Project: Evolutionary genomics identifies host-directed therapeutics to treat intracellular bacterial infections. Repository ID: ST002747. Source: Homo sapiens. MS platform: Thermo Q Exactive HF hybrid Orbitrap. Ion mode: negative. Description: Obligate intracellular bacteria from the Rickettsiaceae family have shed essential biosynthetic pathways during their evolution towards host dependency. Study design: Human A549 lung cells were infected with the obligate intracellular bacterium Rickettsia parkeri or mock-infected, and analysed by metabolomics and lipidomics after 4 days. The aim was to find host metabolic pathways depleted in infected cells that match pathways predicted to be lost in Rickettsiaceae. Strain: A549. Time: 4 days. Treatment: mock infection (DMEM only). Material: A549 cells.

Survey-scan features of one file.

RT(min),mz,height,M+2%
6.92,713.5379,2.1e5,-
6.92,1084.8350,1.8e5,-
6.92,465.3254,1.8e5,-
6.92,599.5301,7.3e5,40
6.92,1526.1900,7.2e5,57
6.92,834.5663,6.3e5,-
6.92,1291.8631,5.4e5,-
6.92,647.5867,4.1e5,-
6.92,782.5702,3.6e5,-
6.92,815.5617,2.2e5,-
6.92,937.6135,2.1e5,-
6.93,602.5302,2.0e5,-
6.94,1192.7952,1.0e6,27
6.94,1178.7787,3.5e5,-
6.95,1292.8661,4.0e5,-
6.95,846.6116,3.4e5,-
6.96,815.6302,1.2e6,-
6.96,858.6219,4.5e5,-
6.96,1166.7785,3.7e5,27
6.96,901.6363,3.6e5,-
6.96,1592.2566,2.0e5,45
6.97,857.6465,6.7e5,-
6.97,914.6498,5.6e5,21
6.97,671.5271,3.5e5,-
6.97,808.5969,2.4e5,-
6.98,900.6316,6.4e5,-
6.98,835.6178,4.1e5,25
6.99,685.5425,6.9e5,-
6.99,223.0281,4.1e5,-
6.99,661.4983,3.0e5,-
7.00,908.6793,3.3e5,-
7.00,688.5179,3.1e5,-
7.00,882.6615,6.7e5,-
7.00,950.6872,3.7e5,-
7.00,936.6717,2.3e5,-
7.00,239.0596,2.3e5,-
7.00,810.4048,2.2e5,-
7.01,887.6889,1.5e6,-
7.01,873.6745,8.5e5,-
7.01,1502.1911,6.9e5,52
7.01,868.6467,4.0e5,-
7.01,796.3897,2.8e5,-
7.01,894.6612,2.3e5,-
7.01,1029.7200,2.2e5,-
7.01,699.5900,1.9e5,-
7.02,909.6821,2.5e5,-
7.02,1557.2362,2.3e5,54
7.02,367.2441,2.1e5,-
7.02,813.5404,2.0e5,-
7.03,791.5574,3.2e5,-
7.03,394.2631,3.1e5,-
7.03,1480.1094,2.4e5,53
7.03,508.3499,2.1e5,-
7.03,758.5719,1.3e6,16
7.03,810.5651,1.1e6,11
7.03,1458.1283,8.6e5,42
7.03,796.5505,4.4e5,-
7.03,1529.2116,3.9e5,-
7.03,301.7912,3.0e5,-
7.03,1484.1434,2.3e5,32
7.03,711.5590,2.3e5,-
7.03,641.5495,2.0e5,-
7.04,1191.7836,2.9e5,-
7.04,671.5592,2.8e5,-
7.05,886.7019,4.0e5,-
7.05,768.5870,2.6e5,-
7.06,1541.2371,1.7e6,49
7.06,913.6136,3.3e5,-
7.06,841.6453,2.7e5,-
7.06,662.5015,2.1e5,-
7.07,766.5769,1.5e6,-
7.07,1060.8375,3.0e5,32
7.07,847.6482,2.8e5,-
7.07,787.5052,1.9e5,-
7.08,645.5113,1.1e6,11
7.08,713.5370,4.6e5,-
7.08,764.3991,2.4e5,-
7.08,804.5927,1.2e6,-
7.08,1055.7341,7.0e5,32
7.08,727.5535,5.7e5,-
7.08,642.5118,4.2e5,-
7.08,1544.2506,3.3e5,-
7.08,702.6049,2.9e5,-
7.08,1030.7387,2.2e5,-
7.08,799.5982,1.8e5,-
7.09,659.5270,1.8e6,18
7.09,767.5803,7.1e5,-
7.09,786.5020,2.3e5,-
7.10,784.5875,5.0e5,-
7.10,710.5382,2.2e5,-
7.11,925.6678,2.6e5,-
7.11,688.5888,2.4e5,-
7.11,806.5986,1.9e5,-
7.11,663.5218,1.5e6,-
7.11,671.5272,5.2e5,-
7.11,690.6048,3.0e5,-
7.12,685.5424,7.9e5,-
7.13,686.5394,1.1e6,-
7.13,828.6618,8.6e5,17
7.13,771.6338,6.3e5,-
7.13,706.6004,5.0e5,-
7.13,668.5267,2.7e5,-
7.13,824.4208,2.6e5,-
7.13,676.5900,2.5e5,-
7.13,530.5133,2.3e5,-
7.14,704.5582,1.5e6,-
7.14,702.3817,1.0e6,-
7.14,953.6959,9.4e5,-
7.14,939.6807,8.5e5,-
7.14,720.6168,7.9e5,17
7.14,660.5945,6.2e5,-
7.14,849.6471,5.8e5,-
7.14,634.5791,4.5e5,-
7.14,1567.2518,3.7e5,57
7.14,854.4320,3.7e5,-
7.14,838.4356,2.4e5,-
7.14,840.4159,2.4e5,-
7.14,529.6931,2.2e5,-
7.14,694.6013,5.3e5,-
7.14,680.5846,3.4e5,-
7.16,687.5426,4.8e5,-
7.16,785.5913,2.6e5,-
7.16,774.5890,2.0e5,-
7.16,850.6474,1.9e5,-
7.16,848.6447,8.2e5,-
7.16,724.5946,4.8e5,-
7.16,449.4367,3.7e5,-
7.16,777.4226,3.6e5,-
7.16,913.6663,3.5e5,-
7.16,529.2445,3.2e5,-
7.16,1081.7494,3.1e5,-
7.17,731.5768,1.7e6,6
7.17,697.5750,8.2e5,21
7.17,301.7880,4.1e5,-
7.17,670.5560,3.7e5,-
7.17,779.3943,3.1e5,-
7.17,928.6847,2.3e5,-
7.17,748.5719,2.1e5,-
7.18,759.4032,2.5e5,-
7.19,883.6980,1.2e6,-
7.19,762.4031,9.7e5,-
7.19,776.4190,9.3e5,-
7.19,716.5595,2.3e5,-
7.19,634.4090,2.2e5,-
7.19,609.5113,1.8e5,-
7.19,770.6281,3.0e5,-
7.19,942.6411,2.2e5,-
7.20,899.7153,3.4e5,-
7.20,868.6445,2.8e5,-
7.20,956.6594,2.8e5,-
7.20,740.6424,2.3e5,-
7.20,841.6538,1.9e5,-
7.21,898.6570,9.4e5,-
7.21,886.6948,4.8e5,-
7.21,743.6163,4.6e5,-
7.22,769.6260,6.7e5,-
7.22,836.6244,6.5e5,-
7.22,1555.2330,2.3e5,-
7.23,627.5218,8.5e5,-
7.23,613.5052,3.4e5,-
7.23,603.4772,1.9e5,-
7.24,845.6590,1.1e6,-
7.24,800.6541,3.1e5,-
7.25,834.6252,1.3e6,-
7.25,833.6507,2.0e5,-
7.25,766.5766,5.7e5,-
7.25,940.6811,5.0e5,-
7.26,796.5882,1.3e6,-
7.26,875.6913,7.7e5,18
7.27,832.6453,3.2e5,-
7.27,982.6734,2.9e5,-
7.27,883.6546,2.9e5,-
7.27,968.6560,2.6e5,-
7.28,822.6050,1.7e6,-
7.28,845.6122,4.0e5,-
7.28,894.6213,3.5e5,-
7.28,810.6044,2.9e5,-
7.28,1082.7530,2.2e5,-
7.28,830.6059,2.0e5,-
7.28,849.6293,2.0e5,-
7.28,445.3540,2.3e5,-
7.28,445.2604,1.9e5,-
7.29,325.1843,1.1e6,-
7.29,696.5722,9.4e5,-
7.29,596.5640,6.3e5,-
7.29,910.7000,5.5e5,-
7.29,236.1051,5.1e5,-
7.29,297.1530,4.6e5,-
7.29,301.7927,4.3e5,-
7.29,693.5809,4.0e5,-
7.29,593.5644,3.6e5,-
7.29,697.5440,3.5e5,-
7.29,976.7033,2.2e5,-
7.29,473.2829,1.9e5,-
7.30,806.6082,9.4e5,-
7.30,610.5795,9.3e5,-
7.30,720.6168,7.5e5,22
7.30,660.5949,5.7e5,-
7.30,981.7186,5.0e5,-
7.30,706.5973,4.6e5,-
